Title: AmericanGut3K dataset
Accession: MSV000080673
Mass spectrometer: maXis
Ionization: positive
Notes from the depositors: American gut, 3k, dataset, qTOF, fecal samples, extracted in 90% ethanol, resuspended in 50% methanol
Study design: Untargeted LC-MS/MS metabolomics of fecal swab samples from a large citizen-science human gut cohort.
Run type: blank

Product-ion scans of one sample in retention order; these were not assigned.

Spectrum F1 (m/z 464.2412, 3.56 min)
{"data": [[86.0951, 5], [110.0707, 5], [121.1000, 6], [133.0870, 14], [143.0160, 6], [155.0911, 5], [158.0375, 5], [161.0147, 4], [177.1117, 7], [188.0999, 7], [198.9837, 7], [230.0851, 7], [232.1335, 10], [233.0317, 5], [233.0478, 6], [240.9859, 5], [247.0890, 8], [251.0888, 6], [254.1576, 9], [268.1375, 5], [269.1749, 7], [299.0851, 5], [311.9461, 5], [312.1447, 6], [327.2056, 5], [402.0188, 7], [417.2255, 6], [428.0772, 8], [429.2778, 8], [439.2552, 24], [443.9825, 6], [457.1375, 6], [461.2344, 18], [461.7372, 5], [461.7597, 6], [464.2436, 100]]}

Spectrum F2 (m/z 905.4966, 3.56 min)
{"data": [[127.0597, 5], [133.0878, 11], [141.0715, 5], [167.0868, 6], [179.1051, 7], [186.0875, 5], [213.0018, 6], [251.0239, 6], [251.0973, 6], [273.1038, 5], [279.0976, 6], [279.1279, 5], [322.9443, 6], [341.9861, 5], [385.1373, 5], [430.3062, 6], [442.8502, 6], [467.6983, 5], [494.0305, 5], [559.5083, 7], [583.2018, 5], [591.6954, 5], [595.9881, 6], [599.6429, 5], [599.8378, 5], [603.3641, 7], [625.0476, 6], [641.0088, 6], [661.3229, 6], [751.1342, 7], [770.4645, 5], [774.5881, 6], [797.2041, 5], [823.3406, 6], [882.4323, 5], [905.4950, 100]]}

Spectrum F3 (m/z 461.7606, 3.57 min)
{"data": [[89.0586, 80], [133.0846, 41], [134.0871, 22], [147.1206, 29], [156.9874, 21], [177.1115, 100], [180.0842, 22], [188.1049, 29], [197.0802, 32], [202.0995, 24], [210.1149, 27], [218.0985, 41], [221.1377, 25], [224.1143, 53], [237.0784, 41], [239.0608, 26], [244.1177, 23], [268.1121, 28], [276.1523, 24], [285.0825, 22], [286.1105, 23], [293.1561, 37], [295.1549, 40], [329.1638, 26], [341.1875, 26], [347.1828, 40], [355.8256, 26], [366.0757, 22], [398.9638, 22], [417.2325, 25], [419.2938, 23], [428.2620, 46], [437.1378, 23], [439.2538, 82], [448.9366, 23], [456.9179, 24]]}

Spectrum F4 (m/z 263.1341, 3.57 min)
{"data": [[102.9544, 7], [105.9907, 5], [110.9940, 6], [116.0048, 13], [124.0014, 21], [125.1569, 6], [126.0024, 5], [129.0685, 9], [138.9987, 5], [139.1109, 4], [140.0460, 11], [148.0328, 6], [154.9667, 5], [156.9989, 5], [157.0477, 8], [158.0520, 36], [166.9423, 5], [167.0402, 8], [167.0585, 26], [168.9813, 8], [171.0159, 4], [172.9992, 7], [174.9977, 6], [188.0526, 9], [189.0252, 4], [191.0880, 11], [200.1004, 100], [201.0583, 12], [201.0995, 21], [203.0965, 6], [205.0964, 7], [209.0758, 5], [222.0947, 5], [237.0825, 8], [255.1102, 5], [257.0360, 5]]}

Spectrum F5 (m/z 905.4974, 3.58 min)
{"data": [[98.0672, 5], [133.0856, 4], [189.1313, 5], [193.1031, 4], [198.1369, 7], [215.1445, 4], [245.1208, 4], [251.1249, 4], [325.1152, 5], [361.1974, 6], [363.0144, 4], [415.2003, 5], [461.1077, 4], [462.2079, 5], [483.2994, 4], [498.1577, 5], [507.2625, 5], [507.5105, 4], [541.0430, 5], [551.3445, 5], [584.1926, 5], [594.9855, 6], [606.1184, 5], [619.3810, 4], [641.6781, 5], [748.9448, 5], [757.9658, 6], [777.3883, 5], [799.0251, 5], [841.8451, 4], [845.6509, 4], [860.4918, 4], [884.5357, 6], [899.8091, 4], [901.5387, 10], [905.4924, 100]]}

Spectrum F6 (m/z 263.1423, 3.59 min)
{"data": [[84.9589, 4], [114.9500, 4], [114.9956, 6], [116.0050, 3], [117.0012, 3], [124.0046, 6], [125.0098, 5], [130.0749, 4], [131.0831, 4], [154.0022, 4], [158.0516, 15], [167.0561, 7], [168.0536, 4], [191.0976, 14], [191.7780, 4], [194.1465, 4], [200.0477, 3], [200.0993, 100], [201.1023, 6], [205.0082, 4], [229.0783, 3], [247.7922, 4], [255.9646, 3], [263.1454, 12]]}

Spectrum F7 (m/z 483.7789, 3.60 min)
{"data": [[87.0390, 36], [95.0477, 29], [133.0857, 100], [138.0587, 27], [140.0670, 29], [162.0563, 27], [166.0885, 70], [167.0729, 32], [197.0784, 36], [237.1037, 31], [241.1010, 32], [243.0838, 26], [259.0792, 30], [261.1020, 28], [262.1207, 27], [263.1155, 41], [266.8829, 45], [287.0373, 40], [297.1465, 31], [309.1225, 33], [311.0947, 32], [315.1780, 38], [367.9696, 29], [378.1285, 44], [386.1036, 27], [423.9956, 27], [431.8140, 32], [443.9092, 28], [458.0346, 30], [461.2711, 43], [461.7639, 57], [462.2864, 34], [467.2618, 29], [475.9647, 27], [480.6682, 47], [482.1697, 30]]}

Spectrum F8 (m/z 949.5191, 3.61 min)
{"data": [[87.0470, 4], [119.0877, 6], [177.1108, 4], [184.0735, 4], [217.0808, 4], [218.1150, 6], [226.0839, 4], [243.1341, 5], [247.1121, 6], [248.0957, 4], [261.1860, 5], [321.2359, 7], [453.2089, 4], [493.1859, 5], [527.3983, 4], [528.6885, 5], [543.1542, 4], [548.2542, 5], [550.7041, 7], [570.1945, 5], [598.3625, 6], [645.2906, 6], [703.4315, 5], [706.4281, 5], [752.2647, 4], [762.2593, 5], [766.0104, 6], [766.3475, 6], [810.1320, 4], [812.2159, 5], [845.3068, 7], [845.9435, 6], [899.9243, 5], [923.1106, 6], [945.4053, 5], [949.5207, 100]]}

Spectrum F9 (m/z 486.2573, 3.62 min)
{"data": [[89.0583, 13], [164.1043, 9], [166.0928, 10], [175.0444, 8], [177.1181, 8], [189.0658, 9], [197.0771, 10], [208.1447, 10], [237.1863, 8], [243.0335, 12], [246.9735, 8], [272.0958, 10], [274.1269, 10], [290.9335, 10], [303.0877, 8], [308.9991, 11], [310.9170, 9], [347.1325, 10], [363.0437, 9], [372.1765, 8], [399.2467, 11], [413.0220, 10], [419.2334, 9], [430.1740, 9], [434.1766, 8], [441.1007, 9], [447.1580, 9], [449.0847, 9], [452.5017, 9], [461.2596, 19], [461.7860, 9], [473.8533, 10], [483.2395, 17], [483.7687, 11], [484.2730, 26], [486.2593, 100]]}

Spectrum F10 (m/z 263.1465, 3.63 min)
{"data": [[84.9584, 4], [106.9979, 6], [107.1426, 7], [116.0065, 23], [124.0030, 6], [125.0097, 9], [133.0020, 9], [150.9731, 5], [152.9872, 5], [155.0267, 5], [155.0694, 5], [155.1078, 5], [158.0522, 51], [159.0471, 9], [166.0480, 6], [166.0596, 9], [167.0574, 26], [169.0926, 5], [171.0149, 5], [172.9931, 4], [174.9993, 7], [188.0558, 6], [191.0909, 8], [193.1599, 8], [199.8364, 5], [200.1001, 100], [200.2580, 5], [201.1051, 13], [203.0999, 5], [209.0966, 9], [229.0423, 6], [231.0972, 10], [239.0902, 5], [248.9251, 5], [256.0800, 5], [263.1451, 27]]}

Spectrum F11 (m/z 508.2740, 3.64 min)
{"data": [[89.0607, 12], [121.0617, 10], [133.0905, 18], [146.0927, 11], [158.0792, 11], [159.1166, 15], [164.9307, 11], [177.0795, 12], [181.0342, 10], [200.1410, 10], [212.1376, 10], [215.0506, 14], [218.0958, 10], [246.9070, 10], [249.1485, 12], [256.9943, 11], [268.9273, 10], [295.9226, 13], [305.1502, 11], [342.0163, 10], [347.1484, 11], [364.1653, 12], [365.0696, 10], [428.1711, 10], [435.2366, 10], [471.2508, 10], [482.2526, 11], [483.2799, 19], [503.4291, 11], [505.2568, 31], [505.3520, 11], [505.7736, 24], [506.2142, 11], [506.2970, 16], [506.7615, 11], [508.2671, 100]]}

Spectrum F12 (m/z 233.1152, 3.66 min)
{"data": [[88.0183, 6], [95.0496, 4], [117.0683, 3], [135.0061, 6], [141.0878, 4], [151.0902, 9], [155.1419, 5], [157.1253, 4], [173.0579, 6], [176.9376, 7], [191.0581, 6], [200.0991, 12], [206.1250, 7], [207.0533, 4], [233.1156, 100]]}

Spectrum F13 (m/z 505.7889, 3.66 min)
{"data": [[89.0599, 99], [90.9770, 47], [131.0687, 41], [133.0822, 40], [144.0736, 56], [175.0621, 46], [177.1139, 100], [182.0280, 47], [189.0509, 51], [197.0353, 51], [199.1221, 53], [221.0769, 41], [238.0595, 50], [238.9583, 41], [243.1502, 49], [253.0660, 47], [254.1423, 54], [277.1242, 41], [310.1877, 50], [352.6537, 49], [360.0984, 46], [364.1292, 51], [383.1817, 53], [407.1698, 61], [409.2142, 41], [412.6599, 51], [416.2323, 51], [440.1266, 41], [477.1758, 44], [481.3001, 54], [483.2962, 59], [483.7925, 81], [487.2395, 76], [498.2758, 47], [503.3179, 43], [504.2758, 60]]}

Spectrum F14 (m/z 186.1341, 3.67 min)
{"data": [[75.0266, 7], [79.0216, 10], [93.0370, 8], [121.0749, 3], [127.0940, 10], [145.1052, 15], [163.1137, 100], [164.1173, 5], [181.1251, 70], [182.1268, 4], [186.1305, 21]]}

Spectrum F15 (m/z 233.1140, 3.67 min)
{"data": [[95.0839, 8], [105.0318, 7], [111.0425, 8], [131.0662, 9], [136.0976, 7], [137.0566, 6], [144.0510, 6], [144.9782, 7], [155.1367, 7], [157.1231, 11], [161.0585, 11], [176.1536, 8], [181.0796, 10], [189.0430, 7], [189.1233, 7], [192.9775, 7], [214.0945, 5], [219.0602, 8], [233.1150, 100]]}

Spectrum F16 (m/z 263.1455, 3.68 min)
{"data": [[81.0622, 4], [85.0296, 4], [107.0539, 6], [116.0034, 12], [118.9476, 4], [124.0008, 5], [125.0120, 25], [132.9618, 6], [137.0547, 11], [149.0458, 10], [151.0167, 5], [152.9915, 6], [158.0527, 9], [164.1140, 4], [167.0552, 7], [171.0082, 5], [175.0535, 5], [183.9923, 4], [186.9920, 4], [187.1297, 5], [188.0557, 14], [190.0344, 5], [191.0930, 10], [192.7730, 5], [196.0532, 4], [200.1001, 100], [209.1021, 12], [229.0348, 4], [241.1006, 4], [250.2000, 7], [254.1102, 5], [255.0347, 5], [255.0990, 8], [261.1324, 4]]}

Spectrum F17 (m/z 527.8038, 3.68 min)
{"data": [[80.0553, 67], [89.0610, 84], [90.0633, 53], [115.9596, 71], [131.1202, 60], [133.0878, 55], [174.0714, 100], [174.9658, 66], [175.1048, 64], [177.1193, 55], [180.0871, 74], [188.1130, 76], [221.1329, 53], [232.1335, 62], [265.1600, 52], [273.0163, 55], [274.9126, 52], [290.1497, 71], [299.1238, 62], [345.1641, 62], [357.0318, 59], [386.2162, 55], [388.0922, 57], [410.1373, 64], [442.1892, 50], [466.1111, 50], [468.9040, 60], [495.2817, 57], [501.5907, 74], [502.8182, 88], [505.2438, 53], [505.2924, 81], [505.3204, 72], [516.8141, 66], [517.7955, 79], [519.2917, 50]]}

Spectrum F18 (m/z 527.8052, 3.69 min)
{"data": [[89.0595, 100], [103.0776, 51], [107.0725, 58], [117.0543, 58], [134.0872, 54], [145.0624, 51], [154.9923, 68], [166.0909, 51], [177.1081, 73], [183.0246, 53], [188.1089, 47], [199.1210, 61], [214.1378, 51], [218.1068, 54], [230.1582, 71], [232.1334, 75], [252.1674, 76], [291.1558, 58], [319.0507, 58], [345.9793, 63], [354.2213, 64], [383.1560, 56], [391.0864, 49], [397.2332, 51], [422.6538, 53], [457.9379, 53], [458.8034, 68], [494.3000, 56], [503.8138, 56], [505.3102, 54], [513.2823, 83], [516.8474, 56], [517.3226, 51], [519.7942, 92], [520.2108, 58], [520.5867, 53]]}

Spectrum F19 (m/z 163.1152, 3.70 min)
{"data": [[75.0120, 7], [76.0242, 5], [80.0214, 9], [83.0870, 13], [93.0351, 21], [95.0159, 6], [107.0521, 5], [109.0201, 10], [110.0396, 8], [116.9909, 9], [118.0277, 7], [119.0138, 8], [119.0433, 8], [120.0851, 6], [128.0632, 6], [129.0683, 7], [130.0743, 12], [133.0754, 5], [137.0555, 100], [138.0366, 6], [139.0612, 7], [140.0592, 12], [144.0862, 5], [145.0874, 7], [149.0657, 28], [150.9711, 6], [151.0703, 16], [152.9940, 6], [160.0730, 16], [163.1151, 86]]}

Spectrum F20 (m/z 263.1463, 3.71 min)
{"data": [[114.9977, 3], [116.0041, 14], [125.0112, 11], [125.9631, 3], [126.0991, 3], [129.0674, 6], [132.9622, 5], [133.0098, 4], [135.9828, 4], [149.0456, 5], [158.0529, 25], [160.0467, 3], [166.9486, 3], [167.0588, 7], [172.9970, 5], [177.0045, 5], [191.0945, 9], [191.7771, 4], [200.0986, 100], [200.2244, 4], [201.1031, 6], [201.2012, 3], [202.0973, 9], [203.1364, 3], [209.1000, 3], [210.0991, 3], [221.0312, 3], [224.9127, 3], [228.9921, 4], [229.1458, 4], [230.1039, 5], [241.0653, 3]]}

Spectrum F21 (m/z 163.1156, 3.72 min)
{"data": [[84.9625, 12], [89.0437, 18], [93.0353, 26], [99.9743, 17], [107.0141, 15], [107.0862, 12], [109.0207, 18], [116.0032, 18], [116.9685, 26], [117.0565, 13], [118.0255, 12], [119.0480, 17], [121.0698, 15], [128.0544, 31], [128.1206, 21], [134.0723, 17], [137.0551, 99], [138.0428, 18], [139.0504, 20], [140.0576, 13], [141.0871, 16], [143.0325, 18], [144.0880, 16], [144.1428, 11], [146.0651, 18], [146.9728, 12], [148.8727, 20], [149.0658, 46], [151.0711, 13], [160.0700, 20], [161.0077, 12], [161.0997, 13], [163.1142, 100]]}

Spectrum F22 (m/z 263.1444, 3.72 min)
{"data": [[84.9625, 7], [95.0876, 4], [116.0039, 12], [125.0096, 6], [126.0114, 4], [137.0076, 5], [137.0532, 5], [138.0680, 6], [139.0023, 4], [158.0518, 12], [158.9889, 7], [167.0594, 19], [168.0534, 6], [170.9892, 5], [171.9849, 5], [178.8161, 10], [178.9400, 5], [179.9496, 4], [181.1284, 6], [185.1212, 5], [191.0957, 11], [196.9724, 5], [197.1595, 7], [200.0992, 100], [201.0982, 6], [209.1056, 34], [226.9738, 5], [230.0997, 13], [239.0063, 5], [240.9341, 5], [263.1452, 32]]}

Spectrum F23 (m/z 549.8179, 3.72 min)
{"data": [[77.9700, 14], [89.0597, 58], [99.9802, 16], [133.0841, 100], [182.0244, 15], [200.0812, 23], [208.1443, 18], [210.1171, 23], [210.9915, 16], [221.1347, 16], [232.1334, 36], [237.1086, 29], [239.0648, 14], [241.1076, 19], [272.0714, 15], [278.9264, 16], [283.1360, 14], [283.1783, 15], [322.9918, 25], [327.1589, 15], [337.0108, 18], [345.2137, 17], [355.2338, 17], [361.7298, 16], [362.7427, 15], [365.0559, 18], [387.0494, 15], [398.0345, 19], [399.2222, 15], [429.2058, 21], [463.1600, 19], [524.8232, 18], [527.3080, 50], [527.8210, 20], [533.1172, 17], [541.8092, 29]]}

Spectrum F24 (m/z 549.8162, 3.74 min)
{"data": [[89.0562, 100], [133.0843, 75], [133.9717, 44], [166.0895, 37], [168.1045, 39], [177.1153, 87], [221.1316, 45], [226.9149, 38], [254.1440, 55], [254.9706, 37], [274.0089, 39], [276.9454, 41], [291.0511, 37], [295.0461, 38], [296.9776, 37], [309.2083, 58], [323.0002, 39], [331.7095, 39], [339.8257, 44], [356.1901, 38], [364.7135, 37], [377.0169, 42], [402.9947, 39], [414.1135, 45], [429.4300, 46], [457.9176, 66], [460.0761, 41], [461.0231, 49], [485.9408, 38], [493.9910, 37], [505.2979, 48], [525.1149, 38], [527.8092, 44], [541.3203, 85], [541.8024, 66], [547.6617, 39]]}

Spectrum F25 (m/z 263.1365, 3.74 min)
{"data": [[75.0229, 4], [93.0766, 6], [106.9975, 5], [116.0046, 26], [122.0677, 5], [125.0081, 19], [125.0986, 10], [126.0104, 5], [126.0992, 5], [131.0797, 5], [149.0496, 6], [149.1000, 6], [150.9657, 5], [152.9979, 6], [154.9395, 4], [156.9955, 4], [158.0510, 21], [158.2034, 5], [159.0031, 5], [159.0489, 10], [164.0748, 4], [166.0523, 8], [167.0574, 21], [179.9900, 4], [191.1015, 19], [193.1065, 4], [200.1007, 100], [200.8012, 5], [201.1016, 9], [209.0999, 9], [221.0931, 5], [221.1555, 5], [237.0975, 5], [255.1019, 5], [259.1279, 5], [261.1292, 8]]}

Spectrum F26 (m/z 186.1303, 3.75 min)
{"data": [[75.0264, 8], [79.0203, 9], [107.0524, 8], [127.0932, 12], [145.1036, 14], [163.1152, 100], [164.1179, 8], [181.1250, 79], [182.1243, 6], [186.1309, 21]]}

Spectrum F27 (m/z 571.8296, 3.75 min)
{"data": [[89.0612, 79], [125.0516, 31], [133.0834, 100], [178.1161, 32], [195.1512, 29], [205.1048, 29], [207.9630, 31], [212.9331, 30], [216.1047, 35], [221.1366, 31], [239.1564, 48], [242.0263, 31], [243.1449, 29], [269.1060, 33], [276.1538, 38], [279.0711, 33], [290.8715, 33], [299.1805, 36], [324.1272, 32], [358.1165, 35], [365.1879, 33], [417.1645, 30], [423.1923, 32], [433.1990, 38], [484.9923, 31], [498.1899, 32], [547.1479, 37], [547.3575, 54], [549.2662, 42], [549.3128, 40], [549.8232, 30], [560.0253, 32], [561.8358, 33], [563.8075, 57], [568.3043, 30], [569.2493, 38]]}

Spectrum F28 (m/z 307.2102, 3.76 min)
{"data": [[121.0123, 9], [137.0094, 18], [138.0090, 2], [139.0065, 2], [139.0247, 3], [153.0010, 7], [155.0182, 26], [171.0134, 64], [172.0151, 8], [173.0102, 3], [189.0231, 2], [223.1166, 27], [224.1209, 8], [225.1156, 3], [239.1136, 26], [240.1152, 2], [243.0849, 2], [289.1960, 3], [307.2127, 100]]}

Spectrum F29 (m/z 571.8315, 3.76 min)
{"data": [[87.0417, 38], [89.0585, 38], [129.1088, 49], [133.0896, 53], [139.0874, 53], [143.0715, 48], [165.0672, 48], [166.0927, 45], [175.0915, 56], [177.1088, 44], [186.1183, 40], [193.0508, 42], [221.1324, 49], [233.0349, 49], [264.1476, 42], [265.0863, 48], [265.1654, 48], [265.2494, 62], [266.2459, 52], [267.0836, 45], [283.0878, 100], [311.2080, 55], [313.0951, 44], [318.1981, 51], [345.2287, 41], [360.6719, 49], [469.2634, 40], [489.2722, 47], [496.2867, 51], [527.1091, 40], [532.2556, 42], [542.2474, 45], [549.3383, 60], [551.8135, 41], [561.3491, 48], [569.3461, 41]]}

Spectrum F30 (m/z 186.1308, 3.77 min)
{"data": [[75.0262, 10], [79.0204, 7], [83.0848, 3], [93.0360, 6], [95.0160, 3], [99.0611, 3], [107.0505, 7], [127.0943, 14], [145.1040, 21], [163.1147, 100], [164.1164, 12], [181.1249, 74], [182.1278, 5], [186.1302, 20]]}

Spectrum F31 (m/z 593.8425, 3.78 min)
{"data": [[89.0601, 100], [117.0505, 29], [124.0794, 64], [133.0812, 29], [144.0757, 41], [146.0914, 33], [177.1089, 32], [178.1058, 34], [190.1217, 31], [221.1426, 34], [237.0999, 41], [241.1028, 35], [244.1467, 27], [268.1393, 35], [269.1077, 30], [290.1501, 34], [291.0749, 48], [301.1678, 27], [342.1947, 28], [359.1578, 38], [367.1337, 30], [367.6855, 32], [412.9885, 40], [426.9460, 52], [437.0672, 34], [460.2580, 30], [496.2999, 28], [512.9621, 31], [519.0019, 36], [551.2647, 27], [558.2482, 30], [571.3250, 32], [583.3623, 34], [591.3640, 51], [591.8701, 94], [593.8428, 60]]}

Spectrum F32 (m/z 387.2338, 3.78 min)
{"data": [[109.1008, 5], [117.0232, 7], [117.0683, 7], [135.0074, 6], [140.9801, 8], [152.0764, 7], [173.0787, 6], [187.1138, 7], [211.1644, 7], [213.1060, 10], [219.1796, 7], [225.1167, 7], [225.1475, 7], [229.1074, 7], [255.0873, 7], [257.0580, 6], [257.0968, 6], [259.1307, 9], [261.1878, 6], [265.0499, 8], [279.0883, 8], [283.0902, 25], [288.1251, 8], [289.1447, 7], [303.1151, 7], [306.1281, 6], [329.0153, 7], [337.0452, 6], [337.2028, 12], [367.1910, 11], [368.1857, 9], [373.1517, 6], [384.1688, 6], [385.1799, 13], [385.2911, 10], [387.2320, 100]]}

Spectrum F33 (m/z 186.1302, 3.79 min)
{"data": [[75.0255, 9], [79.0210, 9], [83.0861, 4], [93.0360, 8], [107.0536, 4], [127.0933, 12], [145.1056, 16], [146.1029, 3], [163.1149, 100], [164.1179, 8], [181.1258, 87], [182.1280, 6], [186.1309, 26]]}

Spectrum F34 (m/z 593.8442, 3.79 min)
{"data": [[89.0601, 64], [133.0910, 39], [134.0887, 20], [144.0789, 30], [175.1311, 20], [176.1084, 22], [190.9582, 22], [205.1049, 53], [206.8714, 27], [298.1678, 23], [299.1164, 21], [310.1448, 24], [310.3065, 25], [325.1725, 21], [343.0975, 19], [347.1883, 20], [371.0666, 19], [385.0549, 22], [398.2086, 33], [533.2430, 24], [549.2297, 23], [549.8146, 20], [553.2753, 22], [571.2959, 24], [571.3314, 34], [571.8131, 21], [575.3140, 27], [580.2749, 25], [583.3488, 30], [583.8738, 20], [585.3304, 35], [590.2562, 24], [590.9623, 21], [591.0823, 22], [591.3531, 22], [593.8492, 100]]}

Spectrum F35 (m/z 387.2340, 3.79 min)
{"data": [[107.0843, 5], [117.0950, 8], [127.0053, 5], [127.1094, 5], [128.0793, 5], [129.0714, 5], [133.0893, 7], [137.0541, 4], [139.0786, 6], [159.0585, 5], [163.1220, 5], [166.9533, 5], [168.9674, 4], [185.0804, 5], [189.0081, 5], [194.0831, 5], [202.0721, 6], [206.1197, 5], [223.0958, 6], [226.9094, 6], [229.0728, 6], [235.1146, 6], [236.9846, 4], [256.1610, 5], [257.1238, 5], [263.1041, 7], [266.9888, 5], [268.9638, 5], [337.1226, 7], [348.8894, 8], [353.9601, 5], [364.2589, 4], [385.1490, 5], [385.1982, 12], [385.2913, 7], [387.2368, 100]]}

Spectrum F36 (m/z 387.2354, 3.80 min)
{"data": [[81.0320, 5], [113.0230, 4], [120.0806, 4], [153.0577, 4], [171.1147, 4], [173.1025, 4], [179.0221, 4], [181.0006, 4], [183.0825, 4], [184.0751, 4], [189.1483, 4], [207.1450, 4], [214.9966, 4], [218.9552, 4], [223.0244, 5], [229.7362, 6], [230.9874, 4], [231.0432, 5], [237.1164, 6], [256.1418, 5], [258.2101, 5], [278.9974, 4], [285.1065, 4], [285.8291, 5], [287.0600, 5], [301.1527, 5], [307.1859, 4], [312.0551, 4], [320.8604, 4], [329.0863, 4], [337.2259, 4], [341.1494, 4], [347.0478, 4], [367.1870, 9], [385.2054, 13], [387.2346, 100]]}

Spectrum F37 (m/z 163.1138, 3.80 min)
{"data": [[79.0219, 19], [79.0539, 11], [84.9573, 12], [98.0125, 12], [109.0239, 12], [116.0583, 12], [127.0963, 26], [128.0508, 12], [132.9648, 7], [134.9831, 12], [137.0356, 10], [137.0563, 75], [138.0520, 12], [140.0568, 14], [145.0244, 12], [145.0979, 7], [147.0338, 9], [148.1568, 9], [149.0618, 17], [150.0625, 15], [151.0666, 87], [152.9912, 19], [156.9943, 13], [160.0695, 12], [161.0164, 11], [163.1129, 100]]}

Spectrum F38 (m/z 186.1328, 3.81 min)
{"data": [[75.0251, 10], [77.0058, 4], [79.0204, 6], [93.0363, 7], [95.0146, 5], [107.0518, 6], [111.0464, 4], [127.0945, 16], [135.0835, 4], [145.1029, 21], [146.1019, 3], [163.1151, 100], [164.1174, 8], [181.1260, 71], [182.1263, 6], [186.1320, 10]]}

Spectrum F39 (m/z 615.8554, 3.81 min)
{"data": [[89.0625, 30], [133.0831, 80], [157.0148, 33], [210.9184, 29], [247.9342, 29], [254.1420, 25], [255.1274, 34], [265.9615, 20], [269.9389, 22], [273.1057, 20], [274.9318, 32], [283.1732, 20], [287.9472, 45], [307.0444, 22], [311.9503, 28], [347.9773, 20], [351.9427, 23], [353.1995, 20], [391.9743, 34], [393.9743, 21], [404.9311, 22], [416.1330, 21], [455.0538, 20], [494.0526, 29], [502.8687, 20], [514.8116, 21], [540.0054, 24], [591.0914, 25], [593.8583, 53], [597.3005, 30], [605.3816, 25], [605.9033, 22], [607.3353, 31], [609.4377, 29], [612.5696, 22], [615.8619, 100]]}

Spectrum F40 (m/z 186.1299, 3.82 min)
{"data": [[75.0254, 7], [79.0208, 6], [93.0356, 9], [107.0516, 3], [127.0930, 9], [145.1041, 15], [163.1147, 100], [164.1156, 9], [181.1258, 63], [182.1255, 6], [186.1312, 23]]}
